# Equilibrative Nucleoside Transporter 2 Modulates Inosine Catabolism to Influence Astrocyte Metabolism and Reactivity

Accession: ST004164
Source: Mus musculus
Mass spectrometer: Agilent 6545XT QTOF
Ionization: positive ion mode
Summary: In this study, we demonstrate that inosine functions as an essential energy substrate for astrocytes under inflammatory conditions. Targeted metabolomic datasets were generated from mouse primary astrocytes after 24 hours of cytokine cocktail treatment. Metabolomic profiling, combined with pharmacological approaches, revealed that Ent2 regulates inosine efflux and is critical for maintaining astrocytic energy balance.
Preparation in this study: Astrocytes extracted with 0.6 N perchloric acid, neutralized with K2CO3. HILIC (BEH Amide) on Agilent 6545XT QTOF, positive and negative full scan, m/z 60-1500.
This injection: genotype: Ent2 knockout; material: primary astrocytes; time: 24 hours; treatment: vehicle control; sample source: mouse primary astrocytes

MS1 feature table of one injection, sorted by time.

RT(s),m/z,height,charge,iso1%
388,122.096,2.6e2,-,-
389,185.077,2.8e2,-,-
389,561.951,1.0e3,-,-
390,545.976,9.9e2,-,-
390,144.138,3.3e2,-,-
390,413.212,6.4e2,-,-
390,583.932,5.1e2,-,-
391,129.102,3.7e2,-,-
391,246.155,8.7e2,-,-
391,125.071,3.5e2,-,-
392,82.998,4.1e2,-,-
392,250.986,2.7e2,-,-
392,153.138,5.0e2,-,-
392,111.044,2.6e2,-,-
393,113.045,5.5e2,-,-
393,140.125,3.9e2,-,-
394,320.217,4.6e2,-,-
394,218.859,3.6e2,-,-
394,246.181,2.5e2,-,-
394,140.056,6.3e2,-,-
394,182.079,5.6e2,-,-
395,132.076,4.8e2,-,-
395,152.070,3.2e2,-,-
396,79.054,3.3e2,-,-
396,183.101,3.2e2,-,-
398,189.133,2.8e2,-,-
398,100.075,8.5e2,-,-
398,200.095,2.8e2,-,-
398,139.075,2.6e2,-,-
399,180.904,5.0e2,-,-
399,240.170,4.7e2,-,-
401,243.143,8.9e2,-,-
401,251.982,3.2e2,-,-
401,123.055,2.8e2,-,-
402,140.125,2.9e2,-,-
402,105.954,3.4e2,-,-
402,122.096,2.8e2,-,-
403,109.064,3.6e2,-,-
403,128.126,3.8e2,-,-
403,128.953,3.6e2,-,-
404,246.181,3.3e2,-,-
405,90.110,4.1e2,-,-
405,129.102,5.0e2,-,-
406,130.097,4.6e2,-,-
406,137.097,4.0e2,-,-
406,147.169,5.6e2,-,-
406,891.866,2.3e2,-,-
407,138.066,6.1e2,-,-
407,111.080,4.7e2,-,-
407,892.117,4.6e2,-,-
407,975.127,3.7e2,-,-
408,127.075,4.1e2,-,-
408,973.037,3.4e2,-,-
408,105.954,3.0e2,-,-
408,124.085,2.5e2,-,-
410,140.126,3.1e2,-,-
410,101.108,2.9e2,-,-
411,152.070,2.6e2,-,-
412,55.054,5.7e2,-,-
412,183.108,3.7e2,-,-
414,123.054,2.7e2,-,-
414,325.160,4.2e2,-,-
415,198.196,9.4e2,-,-
415,160.901,1.2e3,-,-
415,172.181,4.4e2,-,-
418,109.064,4.9e2,-,-
418,528.250,4.2e2,-,-
418,310.187,3.9e2,-,-
418,152.070,3.2e2,-,-
418,210.196,3.1e2,-,-
418,165.054,3.0e2,-,-
418,437.098,2.5e2,-,-
419,143.154,5.1e2,-,-
419,130.142,7.0e2,-,-
419,113.115,4.4e2,-,-
419,128.070,3.0e2,-,-
420,130.097,2.8e2,-,-
420,100.075,1.2e3,-,-
420,117.102,1.0e3,-,-
421,187.143,6.5e2,-,-
421,725.003,3.5e2,3,126
421,79.054,2.4e2,-,-
421,110.096,9.6e2,-,-
421,125.071,3.3e2,-,-
422,155.069,3.1e2,-,-
422,90.110,3.8e2,-,-
423,203.222,1.2e3,-,-
423,82.065,9.5e2,-,-
423,375.097,3.3e2,-,-
426,142.142,5.1e2,-,-
427,263.170,7.6e2,-,-
427,152.070,3.4e2,-,-
428,79.054,3.9e2,-,-
428,250.986,3.3e2,-,-
428,216.226,1.5e3,-,-
428,174.077,3.2e2,-,-
428,155.069,3.2e2,-,-
428,82.998,3.0e2,-,-
429,139.075,4.3e2,-,-
429,227.186,4.7e2,-,-
430,244.147,9.3e2,-,-
430,179.128,2.6e2,-,-
431,59.060,7.1e2,-,-
431,291.184,6.4e2,-,-
431,230.131,5.9e2,-,-
431,789.973,4.3e2,-,-
431,726.364,8.3e2,-,-
431,847.257,4.5e2,-,-
431,1016.903,2.7e2,-,-
432,726.222,7.6e2,-,-
432,726.651,7.1e2,-,-
432,790.157,5.8e2,-,-
432,790.065,5.7e2,-,-
432,158.117,4.8e2,-,-
432,1016.704,4.1e2,-,-
432,790.248,3.7e2,-,-
432,105.953,3.4e2,-,-
432,847.089,3.4e2,3,138
432,129.102,2.9e2,-,-
433,726.506,7.0e2,-,-
433,109.064,3.7e2,-,-
433,239.114,6.3e2,-,-
433,140.126,3.7e2,-,-
434,153.091,3.7e2,-,-
436,299.189,5.9e2,-,-
437,142.032,9.8e2,-,-
438,139.075,3.5e2,-,-
439,90.110,4.1e2,-,-
439,153.091,3.2e2,-,-
439,105.954,2.5e2,-,-
441,159.168,1.0e3,-,-
441,111.080,5.5e2,-,-
442,100.075,3.6e2,-,-
443,212.095,2.7e2,-,-
443,165.054,2.9e2,-,-
444,139.051,4.3e2,-,-
445,130.159,4.1e2,-,-
445,232.165,3.5e2,-,-
445,90.110,3.2e2,-,-
445,84.045,3.0e2,-,-
445,124.077,2.9e2,-,-
445,250.986,3.1e2,-,-
445,544.245,2.8e2,-,-
446,823.595,7.8e2,-,-
446,618.074,5.9e2,-,-
446,988.311,5.3e2,-,-
446,139.075,3.5e2,-,-
446,706.512,3.4e2,-,-
446,210.196,3.0e2,-,-
447,706.370,5.8e2,-,-
447,617.822,4.8e2,2,63
447,823.929,4.5e2,-,-
447,988.110,4.3e2,-,-
447,988.512,3.7e2,-,-
447,987.911,3.6e2,-,-
447,125.071,3.3e2,-,-
447,107.086,2.5e2,-,-
447,706.083,7.7e2,-,-
447,618.199,5.8e2,-,-
447,823.426,4.1e2,3,153
448,617.948,8.3e2,-,-
448,706.225,7.4e2,-,-
448,705.938,4.2e2,-,-
448,155.070,2.8e2,-,-
448,122.096,3.6e2,-,-
449,437.097,3.3e2,-,-
450,109.076,5.2e2,-,-
451,218.185,4.3e2,-,-
451,180.904,3.4e2,-,-
451,104.071,8.7e2,-,-
451,127.075,3.4e2,-,-
452,122.081,1.2e3,-,-
452,123.055,2.8e2,-,-
452,299.207,4.1e2,-,-
453,212.095,3.5e2,-,-
453,153.091,3.4e2,-,-
453,180.997,3.2e2,-,-
454,103.086,4.6e2,-,-
454,281.048,5.0e2,-,-
455,715.213,1.4e3,-,-
455,623.941,1.1e3,2,72
455,832.420,1.1e3,-,-
455,712.787,9.5e2,-,-
455,838.080,6.9e2,3,81
455,736.500,4.6e2,-,-
455,624.569,3.6e2,-,-
455,359.123,3.5e2,-,-
455,871.243,3.2e2,-,-
456,841.084,1.6e3,3,91
456,720.931,1.5e3,-,-
456,624.067,1.3e3,-,-
456,858.247,1.3e3,3,132
456,1005.693,1.3e3,1,27
456,1005.493,1.3e3,-,-
456,840.918,1.2e3,3,111
456,713.647,1.2e3,1,47
456,1005.894,1.2e3,-,-
456,715.788,1.1e3,-,-
456,736.071,1.1e3,-,-
456,721.503,9.6e2,-,-
